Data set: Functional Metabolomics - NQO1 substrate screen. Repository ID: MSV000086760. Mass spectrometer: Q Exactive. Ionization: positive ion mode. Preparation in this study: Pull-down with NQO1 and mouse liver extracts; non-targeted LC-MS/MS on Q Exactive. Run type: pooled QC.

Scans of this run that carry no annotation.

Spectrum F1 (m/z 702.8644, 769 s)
main peaks (>15%): 90.9767; 158.9643; 226.9518
other peaks (<15%): 294.9400; 362.9270

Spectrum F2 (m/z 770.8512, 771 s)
main peaks (>15%): 90.9768; 158.9643; 226.9518
other peaks (<15%): 362.9266; 430.9142

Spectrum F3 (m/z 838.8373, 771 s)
main peaks (>15%): 90.9768; 158.9643; 226.9519
other peaks (<15%): 294.9406; 362.9264; 430.9146

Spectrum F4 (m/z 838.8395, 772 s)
main peaks (>15%): 90.9768; 158.9643; 226.9519
other peaks (<15%): 294.9400; 362.9276; 430.9153

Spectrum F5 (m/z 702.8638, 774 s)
main peaks (>15%): 90.9768; 158.9643; 226.9518
other peaks (<15%): 362.9265; 430.9139

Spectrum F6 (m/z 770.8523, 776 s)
main peaks (>15%): 90.9768; 158.9643; 226.9518
other peaks (<15%): 362.9272; 430.9154

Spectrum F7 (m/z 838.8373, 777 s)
main peaks (>15%): 90.9767; 158.9643; 226.9518
other peaks (<15%): 362.9261; 430.9147

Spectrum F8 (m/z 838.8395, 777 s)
main peaks (>15%): 90.9767; 158.9643; 226.9518
other peaks (<15%): 294.9389; 362.9267; 430.9156

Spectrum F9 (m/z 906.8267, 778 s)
main peaks (>15%): 90.9768; 158.9644; 226.9518
other peaks (<15%): 329.6535; 362.9275; 430.9125; 554.5524; 700.6351

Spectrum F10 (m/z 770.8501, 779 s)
main peaks (>15%): 90.9768; 158.9643; 226.9518
other peaks (<15%): 362.9264; 430.9167

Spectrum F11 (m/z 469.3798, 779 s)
main peaks (>15%): 469.3835
other peaks (<15%): 67.0185; 89.0597; 105.0698; 109.9659; 133.0869; 190.1575; 249.7535; 287.1738; 374.8145

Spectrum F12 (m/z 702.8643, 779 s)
main peaks (>15%): 90.9768; 158.9644; 226.9519
other peaks (<15%): 294.9378; 362.9273; 430.9152

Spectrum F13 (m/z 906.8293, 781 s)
main peaks (>15%): 90.9768; 158.9644; 226.9519
other peaks (<15%): 72.0540; 225.9283; 294.9401; 311.3332; 362.9270; 430.9140

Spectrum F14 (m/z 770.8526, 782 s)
main peaks (>15%): 90.9768; 158.9644; 226.9519
other peaks (<15%): 362.9275; 430.9146

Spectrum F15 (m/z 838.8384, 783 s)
main peaks (>15%): 90.9768; 158.9643; 226.9519
other peaks (<15%): 362.9262; 430.9153

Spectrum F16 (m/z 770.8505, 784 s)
main peaks (>15%): 90.9768; 158.9643; 226.9518
other peaks (<15%): 294.9394; 362.9270; 430.9165

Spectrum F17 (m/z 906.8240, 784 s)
main peaks (>15%): 90.9768; 158.9643; 226.9519
other peaks (<15%): 142.1869; 170.0016; 196.0482; 229.9532; 275.8745; 294.9394; 362.9272; 430.9129; 520.8341

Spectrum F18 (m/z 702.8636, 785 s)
main peaks (>15%): 90.9768; 158.9643; 226.9518; 362.9267
other peaks (<15%): 294.9393; 430.9141

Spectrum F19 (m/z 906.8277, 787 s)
main peaks (>15%): 90.9768; 158.9642; 226.9519
other peaks (<15%): 89.0010; 112.8455; 256.8949; 294.9390; 302.0815; 362.9279; 430.9139; 581.7343; 651.3475; 871.1884

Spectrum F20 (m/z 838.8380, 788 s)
main peaks (>15%): 90.9768; 158.9644; 226.9518
other peaks (<15%): 294.9397; 362.9266; 430.9149

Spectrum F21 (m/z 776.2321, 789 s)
main peaks (>15%): 73.0472; 91.0575; 149.0453; 167.0559; 223.0643; 225.0440; 281.0506; 285.0102; 299.0623; 355.0704; 359.0288; 371.1023; 429.0908
other peaks (<15%): 114.0736; 221.0844; 227.0222; 239.0952; 268.9789; 283.0320; 297.0834; 341.0184; 373.0797

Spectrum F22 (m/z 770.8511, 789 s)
main peaks (>15%): 90.9768; 158.9644; 226.9519
other peaks (<15%): 294.9394; 362.9272; 430.9142

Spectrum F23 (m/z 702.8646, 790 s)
main peaks (>15%): 90.9768; 158.9644; 226.9519
other peaks (<15%): 294.9402; 362.9268; 430.9140

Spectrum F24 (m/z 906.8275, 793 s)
main peaks (>15%): 90.9767; 158.9643; 226.9519
other peaks (<15%): 62.0465; 119.9099; 141.0187; 166.1143; 172.7962; 294.9386; 357.3608; 362.9283; 430.9135; 645.3336; 880.3126

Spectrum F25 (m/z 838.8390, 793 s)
main peaks (>15%): 90.9768; 158.9643; 226.9518
other peaks (<15%): 294.9407; 362.9274; 430.9148

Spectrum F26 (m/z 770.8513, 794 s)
main peaks (>15%): 90.9768; 158.9643; 226.9518
other peaks (<15%): 294.9388; 362.9274; 430.9155

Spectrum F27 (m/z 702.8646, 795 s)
main peaks (>15%): 90.9767; 158.9642; 226.9517
other peaks (<15%): 294.9399; 362.9265

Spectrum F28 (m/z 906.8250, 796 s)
main peaks (>15%): 90.9768; 158.9643; 226.9518
other peaks (<15%): 362.9270; 430.9141

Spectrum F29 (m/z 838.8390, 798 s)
main peaks (>15%): 90.9767; 158.9643; 226.9518; 362.9263
other peaks (<15%): 294.9396; 430.9137

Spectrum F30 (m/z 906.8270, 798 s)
main peaks (>15%): 90.9768; 158.9643; 226.9518
other peaks (<15%): 362.9261; 430.9126

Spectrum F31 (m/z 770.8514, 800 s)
main peaks (>15%): 90.9768; 158.9643; 226.9518
other peaks (<15%): 294.9400; 362.9270; 430.9130

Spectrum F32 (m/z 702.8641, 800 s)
main peaks (>15%): 90.9768; 158.9643; 226.9518
other peaks (<15%): 294.9408; 362.9267

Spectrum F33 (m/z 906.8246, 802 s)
main peaks (>15%): 90.9768; 158.9642; 226.9519
other peaks (<15%): 64.0315; 262.8596; 294.9377; 307.3531; 362.9269; 362.9675; 415.4106; 430.9133; 529.9354; 696.5484

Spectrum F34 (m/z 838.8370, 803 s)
main peaks (>15%): 90.9768; 158.9643; 226.9518; 362.9265
other peaks (<15%): 294.9390; 430.9136

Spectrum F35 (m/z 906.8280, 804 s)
main peaks (>15%): 90.9768; 158.9643; 226.9519
other peaks (<15%): 294.9385; 362.9261; 430.9148; 436.8142; 647.3232; 684.7800

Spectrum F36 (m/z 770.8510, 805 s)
main peaks (>15%): 90.9768; 158.9643; 226.9518
other peaks (<15%): 362.9270; 430.9134

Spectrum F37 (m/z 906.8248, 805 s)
main peaks (>15%): 90.9768; 158.9643; 226.9520
other peaks (<15%): 362.9268; 430.9155; 461.4159; 630.7437

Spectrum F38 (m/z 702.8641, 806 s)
main peaks (>15%): 90.9768; 158.9643; 226.9519
other peaks (<15%): 294.9390; 362.9271

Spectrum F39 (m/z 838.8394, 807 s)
main peaks (>15%): 90.9768; 158.9643; 226.9518
other peaks (<15%): 294.9417; 362.9266; 430.9139

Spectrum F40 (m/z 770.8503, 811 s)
main peaks (>15%): 90.9768; 158.9644; 226.9518
other peaks (<15%): 294.9394; 362.9272; 430.9150

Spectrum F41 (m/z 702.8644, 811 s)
main peaks (>15%): 90.9768; 158.9644; 226.9519
other peaks (<15%): 294.9394; 362.9266; 430.9138

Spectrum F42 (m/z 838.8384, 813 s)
main peaks (>15%): 90.9768; 158.9644; 226.9519
other peaks (<15%): 294.9399; 362.9273; 430.9137

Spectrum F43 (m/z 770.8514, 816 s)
main peaks (>15%): 90.9768; 158.9643; 226.9519
other peaks (<15%): 362.9272; 430.9144

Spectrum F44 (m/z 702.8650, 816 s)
main peaks (>15%): 90.9768; 158.9643; 226.9519
other peaks (<15%): 294.9397; 362.9270; 430.9135

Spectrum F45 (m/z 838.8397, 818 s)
main peaks (>15%): 90.9768; 158.9644; 226.9519
other peaks (<15%): 294.9410; 362.9267; 430.9147

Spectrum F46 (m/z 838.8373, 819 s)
main peaks (>15%): 90.9768; 158.9643; 226.9518
other peaks (<15%): 124.9153; 294.9393; 362.9274; 430.9165

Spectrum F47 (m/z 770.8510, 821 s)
main peaks (>15%): 90.9768; 158.9643; 226.9518
other peaks (<15%): 294.9394; 362.9250; 430.9137

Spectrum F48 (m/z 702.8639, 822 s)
main peaks (>15%): 90.9768; 158.9644; 226.9519
other peaks (<15%): 294.9389; 362.9276; 430.9142

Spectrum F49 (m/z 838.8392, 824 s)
main peaks (>15%): 90.9768; 158.9643; 226.9518; 362.9273
other peaks (<15%): 294.9395; 430.9135

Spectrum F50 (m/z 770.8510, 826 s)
main peaks (>15%): 90.9767; 158.9643; 226.9519
other peaks (<15%): 362.9272; 430.9140; 496.9392

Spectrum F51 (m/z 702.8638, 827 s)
main peaks (>15%): 90.9768; 158.9643; 226.9518; 362.9268
other peaks (<15%): 294.9396; 430.9146

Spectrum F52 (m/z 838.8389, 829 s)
main peaks (>15%): 90.9767; 158.9643; 226.9518
other peaks (<15%): 294.9381; 362.9264; 430.9164; 652.7593; 835.6360

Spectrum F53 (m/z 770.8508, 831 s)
main peaks (>15%): 90.9768; 158.9643; 226.9518
other peaks (<15%): 294.9385; 362.9266; 430.9137

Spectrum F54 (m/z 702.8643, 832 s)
main peaks (>15%): 90.9768; 158.9643; 226.9518
other peaks (<15%): 294.9399; 362.9276; 430.9145

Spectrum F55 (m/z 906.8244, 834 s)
main peaks (>15%): 90.9768; 158.9643; 226.9518
other peaks (<15%): 65.9556; 294.9381; 350.1774; 362.9246; 430.9154

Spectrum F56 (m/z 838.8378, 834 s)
main peaks (>15%): 90.9768; 158.9643; 226.9518
other peaks (<15%): 294.9398; 362.9274; 430.9147

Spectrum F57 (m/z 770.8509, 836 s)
main peaks (>15%): 90.9768; 158.9643; 226.9518
other peaks (<15%): 294.9394; 362.9267; 430.9145

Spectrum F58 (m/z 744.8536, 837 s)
main peaks (>15%): 64.9779; 90.9767; 200.9524; 226.9521; 336.9278
other peaks (<15%): 158.9642; 404.9147

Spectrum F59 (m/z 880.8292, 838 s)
main peaks (>15%): 64.9779; 90.9768; 200.9523; 226.9518; 336.9275
other peaks (<15%): 158.9641; 404.9152; 472.9048

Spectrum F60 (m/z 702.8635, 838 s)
main peaks (>15%): 90.9767; 158.9642; 226.9518
other peaks (<15%): 294.9393; 362.9266; 430.9142

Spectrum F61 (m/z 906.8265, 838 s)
main peaks (>15%): 90.9767; 158.9643; 226.9518
other peaks (<15%): 294.9394; 362.9266; 430.9140

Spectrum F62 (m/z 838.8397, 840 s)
main peaks (>15%): 90.9768; 158.9643; 226.9518
other peaks (<15%): 294.9398; 362.9267; 430.9137

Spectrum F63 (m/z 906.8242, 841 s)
main peaks (>15%): 90.9769; 158.9647; 226.9519
other peaks (<15%): 62.0601; 126.9971; 194.1979; 314.3023; 362.9257; 430.9187; 443.4183; 476.2893

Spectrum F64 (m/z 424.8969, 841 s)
main peaks (>15%): 90.9768; 220.9349; 288.9223
other peaks (<15%): 158.9643

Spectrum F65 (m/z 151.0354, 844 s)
main peaks (>15%): 77.9990; 87.0042; 110.0088; 110.0202; 113.9638; 128.0193; 131.9743
other peaks (<15%): 68.9826; 68.9937; 72.9374; 82.0140; 89.0084; 90.0086; 96.0095; 98.0137; 99.0139; 100.0244; 105.0034; 112.9669; 151.0354
